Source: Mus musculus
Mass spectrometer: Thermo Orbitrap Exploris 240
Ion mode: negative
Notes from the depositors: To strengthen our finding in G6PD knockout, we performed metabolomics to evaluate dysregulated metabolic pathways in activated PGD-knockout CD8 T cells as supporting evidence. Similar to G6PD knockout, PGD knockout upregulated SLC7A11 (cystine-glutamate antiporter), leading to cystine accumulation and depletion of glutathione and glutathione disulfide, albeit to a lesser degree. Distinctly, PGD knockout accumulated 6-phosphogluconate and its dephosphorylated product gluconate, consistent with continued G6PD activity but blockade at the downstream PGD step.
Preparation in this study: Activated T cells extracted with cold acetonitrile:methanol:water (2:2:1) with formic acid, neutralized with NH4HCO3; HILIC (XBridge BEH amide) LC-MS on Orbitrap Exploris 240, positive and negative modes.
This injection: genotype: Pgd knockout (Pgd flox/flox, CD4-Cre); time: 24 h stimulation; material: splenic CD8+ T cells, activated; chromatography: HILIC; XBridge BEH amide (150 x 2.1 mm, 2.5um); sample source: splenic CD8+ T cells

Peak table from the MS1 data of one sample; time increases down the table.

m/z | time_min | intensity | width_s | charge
351.216 | 3.97 | 8.4e4 | 4 | -
145.087 | 3.97 | 8.3e4 | 5 | -
215.165 | 3.97 | 7.7e4 | 4 | -
259.119 | 3.97 | 7.5e4 | 5 | -
349.085 | 3.97 | 7.4e4 | 4 | -
213.077 | 3.97 | 7.1e4 | 5 | -
283.192 | 3.97 | 6.9e4 | 4 | -
742.541 | 3.97 | 6.2e4 | 4 | -
273.124 | 3.97 | 6.2e4 | 3 | -
209.045 | 3.97 | 5.8e4 | 3 | -
774.545 | 3.97 | 5.8e4 | 4 | -
83.025 | 3.97 | 5.8e4 | 16 | -
209.093 | 3.97 | 5.7e4 | 4 | -
171.066 | 3.97 | 5.5e4 | 5 | -
189.113 | 3.97 | 5.2e4 | 4 | -
359.082 | 3.97 | 4.8e4 | 4 | -
170.082 | 3.97 | 4.7e4 | 5 | -
776.562 | 3.97 | 4.7e4 | 3 | -
76.778 | 3.97 | 4.6e4 | 4 | -
71.014 | 3.97 | 4.6e4 | 5 | -
147.045 | 3.97 | 4.6e4 | 4 | -
281.001 | 3.97 | 4.5e4 | 4 | -
85.773 | 3.97 | 4.5e4 | 4 | -
215.092 | 3.97 | 4.0e4 | 5 | -
239.129 | 3.97 | 4.0e4 | 5 | -
173.082 | 3.97 | 4.0e4 | 4 | -
155.071 | 3.97 | 3.9e4 | 5 | -
185.045 | 3.97 | 3.9e4 | 5 | -
217.012 | 3.97 | 3.8e4 | 5 | -
169.087 | 3.97 | 3.5e4 | 5 | -
86.025 | 3.97 | 3.5e4 | 15 | -
257.176 | 3.97 | 3.4e4 | 4 | -
229.144 | 3.97 | 3.3e4 | 7 | -
842.555 | 3.98 | 3.2e5 | 4 | -
816.533 | 3.98 | 2.0e5 | 4 | 1
95.025 | 3.98 | 1.9e5 | 4 | -
870.588 | 3.98 | 1.9e5 | 4 | -
844.565 | 3.98 | 1.8e5 | 3 | 1
98.025 | 3.98 | 1.0e5 | 4 | -
716.525 | 3.98 | 6.9e4 | 4 | -
846.587 | 3.98 | 5.9e4 | 3 | -
467.063 | 3.98 | 4.7e4 | 3 | -
177.023 | 3.98 | 4.1e4 | 5 | -
70.946 | 4.00 | 5.8e5 | 3 | -
333.111 | 4.00 | 1.7e5 | 5 | 1
297.135 | 4.00 | 1.5e5 | 6 | -
195.976 | 4.00 | 1.3e5 | 5 | -
193.979 | 4.00 | 9.0e4 | 4 | -
197.973 | 4.00 | 6.2e4 | 4 | -
72.943 | 4.02 | 5.1e5 | 6 | -
142.973 | 4.02 | 3.3e5 | 4 | -
140.976 | 4.02 | 3.1e5 | 4 | -
87.973 | 4.02 | 1.8e5 | 5 | -
89.970 | 4.02 | 1.4e5 | 4 | -
144.970 | 4.02 | 1.0e5 | 4 | -
74.940 | 4.02 | 9.1e4 | 7 | -
818.555 | 4.02 | 7.5e4 | 10 | -
123.949 | 4.02 | 5.9e4 | 4 | -
357.154 | 4.02 | 5.2e4 | 6 | -
178.051 | 4.05 | 5.2e5 | 8 | -
766.520 | 4.05 | 1.3e5 | 10 | 1
343.098 | 4.05 | 6.4e4 | 17 | -
820.572 | 4.07 | 2.5e5 | 9 | 1
794.549 | 4.07 | 2.3e5 | 11 | 1
792.538 | 4.07 | 1.4e5 | 10 | 1
790.561 | 4.07 | 6.0e4 | 8 | 1
92.928 | 4.08 | 4.4e5 | 9 | -
121.041 | 4.08 | 4.0e5 | 4 | 1
127.897 | 4.08 | 2.8e5 | 60 | -
818.593 | 4.08 | 8.5e4 | 10 | 1
134.895 | 4.10 | 4.2e5 | 56 | -
740.501 | 4.10 | 8.1e4 | 10 | 1
74.962 | 4.10 | 5.6e4 | 26 | -
179.038 | 4.10 | 3.8e4 | 125 | -
119.035 | 4.10 | 3.6e4 | 25 | -
169.834 | 4.12 | 5.5e5 | 29 | -
167.837 | 4.12 | 3.6e5 | 13 | -
73.030 | 4.12 | 3.2e5 | 23 | 1
76.970 | 4.12 | 1.6e5 | 19 | -
615.232 | 4.12 | 1.2e5 | 8 | 1
370.107 | 4.12 | 5.6e4 | 9 | -
883.536 | 4.12 | 5.5e4 | 7 | 1
173.829 | 4.12 | 5.4e4 | 41 | -
822.580 | 4.12 | 5.3e4 | 10 | 1
764.545 | 4.12 | 3.8e4 | 8 | 1
174.059 | 4.13 | 3.6e5 | 15 | -
365.070 | 4.13 | 2.7e5 | 12 | 1
885.551 | 4.13 | 1.2e5 | 7 | 1
834.530 | 4.13 | 1.1e5 | 7 | 1
768.533 | 4.13 | 8.0e4 | 11 | 1
836.546 | 4.13 | 5.2e4 | 7 | 1
792.577 | 4.13 | 3.7e4 | 10 | 1
307.103 | 4.15 | 1.4e5 | 5 | 1
810.530 | 4.15 | 6.4e4 | 8 | 1
138.860 | 4.15 | 4.8e4 | 129 | -
279.081 | 4.17 | 4.6e5 | 13 | 1
315.058 | 4.17 | 1.8e5 | 12 | 1
216.981 | 4.18 | 3.4e4 | 20 | -
92.928 | 4.20 | 7.5e5 | 7 | -
136.863 | 4.20 | 3.2e5 | 34 | -
208.935 | 4.20 | 3.0e5 | 7 | -
228.043 | 4.20 | 8.0e4 | 15 | 1
89.015 | 4.20 | 4.9e4 | 14 | -
158.082 | 4.22 | 9.4e4 | 25 | 1
181.051 | 4.22 | 6.1e4 | 21 | -
134.061 | 4.22 | 3.8e4 | 23 | -
176.039 | 4.24 | 9.8e4 | 27 | -
166.018 | 4.24 | 7.5e4 | 30 | -
526.165 | 4.26 | 1.6e5 | 21 | 1
152.002 | 4.26 | 1.1e5 | 41 | -
94.925 | 4.28 | 6.1e5 | 16 | -
136.863 | 4.30 | 3.3e5 | 6 | -
167.837 | 4.30 | 3.3e5 | 6 | -
164.840 | 4.30 | 3.3e4 | 32 | -
313.130 | 4.32 | 2.8e5 | 8 | 1
149.061 | 4.32 | 8.6e4 | 8 | -
171.832 | 4.34 | 2.5e5 | 47 | -
220.971 | 4.34 | 4.7e4 | 46 | -
170.997 | 4.34 | 4.5e4 | 40 | -
208.935 | 4.36 | 7.2e5 | 11 | -
94.925 | 4.36 | 6.2e5 | 15 | -
136.863 | 4.36 | 3.3e5 | 19 | -
170.833 | 4.36 | 2.5e5 | 17 | -
96.922 | 4.36 | 9.6e4 | 54 | -
72.943 | 4.38 | 3.3e5 | 5 | -
168.836 | 4.38 | 1.5e5 | 40 | -
152.884 | 4.38 | 8.3e4 | 33 | -
150.887 | 4.38 | 7.9e4 | 36 | -
209.934 | 4.38 | 6.6e4 | 26 | 1
174.829 | 4.38 | 4.1e4 | 42 | -
276.932 | 4.40 | 7.6e4 | 45 | -
252.979 | 4.40 | 4.4e4 | 26 | -
246.914 | 4.40 | 3.5e4 | 30 | -
336.899 | 4.40 | 3.4e4 | 30 | 1
307.103 | 4.40 | 3.3e4 | 11 | -
210.932 | 4.42 | 3.1e5 | 27 | -
172.831 | 4.42 | 1.5e5 | 33 | -
250.982 | 4.42 | 1.2e5 | 28 | -
276.978 | 4.42 | 1.1e5 | 44 | -
278.975 | 4.42 | 3.8e4 | 42 | -
300.968 | 4.42 | 3.8e4 | 34 | -
312.909 | 4.44 | 2.8e5 | 34 | 1
286.912 | 4.44 | 7.3e4 | 25 | -
263.044 | 4.44 | 4.9e4 | 24 | -
172.958 | 4.44 | 3.8e4 | 36 | -
223.029 | 4.46 | 1.0e5 | 32 | -
332.060 | 4.46 | 8.7e4 | 12 | 1
130.957 | 4.46 | 6.0e4 | 41 | -
330.919 | 4.48 | 2.5e5 | 44 | -
332.916 | 4.48 | 1.0e5 | 43 | 1
225.026 | 4.48 | 9.3e4 | 33 | -
311.912 | 4.48 | 5.8e4 | 37 | -
70.946 | 4.52 | 5.5e5 | 9 | -
335.091 | 4.52 | 3.4e4 | 16 | -
293.055 | 4.54 | 5.9e4 | 21 | -
329.923 | 4.56 | 5.8e4 | 44 | -
173.004 | 4.56 | 5.4e4 | 32 | -
94.925 | 4.59 | 6.3e5 | 9 | -
70.946 | 4.59 | 6.2e5 | 4 | -
72.943 | 4.59 | 5.1e5 | 13 | -
128.999 | 4.61 | 3.0e5 | 27 | -
111.020 | 4.61 | 2.3e5 | 7 | -
130.996 | 4.61 | 2.0e5 | 26 | -
70.946 | 4.63 | 6.8e5 | 5 | -
252.942 | 4.63 | 5.9e4 | 56 | -
331.919 | 4.63 | 5.6e4 | 41 | -
89.024 | 4.65 | 4.2e5 | 19 | -
72.943 | 4.67 | 6.7e5 | 5 | -
94.925 | 4.70 | 6.1e5 | 4 | -
111.020 | 4.72 | 3.1e5 | 17 | 1
118.001 | 4.72 | 9.9e4 | 62 | -
108.902 | 4.72 | 8.4e4 | 56 | -
94.925 | 4.74 | 6.3e5 | 15 | -
130.996 | 4.74 | 2.0e5 | 60 | -
197.032 | 4.74 | 4.0e4 | 59 | -
277.060 | 4.77 | 3.6e5 | 30 | 1
128.999 | 4.77 | 3.1e5 | 16 | -
110.899 | 4.79 | 4.8e4 | 54 | -
140.976 | 4.89 | 2.8e5 | 18 | -
94.981 | 4.91 | 5.0e5 | 37 | -
94.925 | 4.91 | 4.9e5 | 6 | -
87.973 | 4.91 | 3.4e5 | 17 | -
142.973 | 4.93 | 3.4e5 | 19 | -
241.083 | 4.93 | 6.9e4 | 27 | 1
136.863 | 4.96 | 3.4e5 | 107 | -
140.976 | 4.98 | 3.9e5 | 6 | -
195.976 | 4.98 | 2.3e5 | 16 | -
198.954 | 4.98 | 6.4e4 | 61 | -
87.973 | 5.03 | 5.0e5 | 7 | -
89.024 | 5.03 | 4.1e5 | 15 | -
89.970 | 5.03 | 3.7e5 | 18 | -
121.030 | 5.08 | 2.4e5 | 6 | -
112.986 | 5.08 | 2.3e5 | 9 | -
140.976 | 5.13 | 7.4e5 | 6 | -
142.973 | 5.13 | 7.3e5 | 9 | -
89.970 | 5.13 | 5.1e5 | 6 | -
195.976 | 5.13 | 4.3e5 | 9 | -
193.979 | 5.13 | 3.3e5 | 12 | -
123.949 | 5.13 | 2.6e5 | 15 | -
87.973 | 5.15 | 7.4e5 | 7 | -
